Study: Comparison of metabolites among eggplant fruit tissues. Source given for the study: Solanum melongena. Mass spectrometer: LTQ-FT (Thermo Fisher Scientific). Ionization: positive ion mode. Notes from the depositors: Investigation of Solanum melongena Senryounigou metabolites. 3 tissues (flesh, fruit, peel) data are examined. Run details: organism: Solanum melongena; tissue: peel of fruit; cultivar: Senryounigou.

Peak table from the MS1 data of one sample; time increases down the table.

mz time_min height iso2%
376.019 0.30 1.7e3 -
224.188 0.30 3.9e2 -
1103.790 0.34 9.3e2 -
376.058 0.34 5.0e2 -
1120.696 0.39 1.1e3 -
1123.735 0.39 6.3e2 -
377.031 0.39 5.8e2 -
378.007 0.39 5.2e2 -
559.385 0.39 5.0e2 -
375.991 0.39 4.9e2 -
610.269 0.48 6.6e2 -
308.001 0.48 5.5e2 -
563.332 0.54 8.3e2 -
1139.559 0.54 6.0e2 -
610.311 0.58 6.7e2 -
380.012 0.58 5.3e2 -
249.198 0.58 4.4e2 -
405.460 0.58 4.1e2 -
236.185 0.63 1.4e3 -
810.395 0.63 1.4e3 -
405.454 0.63 5.6e2 -
379.046 0.63 5.4e2 -
609.216 0.63 4.5e2 -
1146.848 0.68 5.0e2 -
189.012 0.68 3.8e2 -
266.233 0.82 1.9e3 -
1123.703 0.82 1.0e3 -
609.266 0.86 1.3e3 -
249.206 0.86 1.2e3 -
391.274 0.86 5.2e2 -
1103.538 0.86 2.8e2 -
324.207 0.91 7.4e2 -
304.648 0.91 4.7e2 -
1123.737 0.96 4.5e2 -
540.593 1.01 5.9e2 -
625.303 1.01 5.1e2 -
811.872 1.01 3.4e2 -
378.016 1.07 1.4e3 -
1147.719 1.07 6.2e2 -
405.209 1.07 4.3e2 -
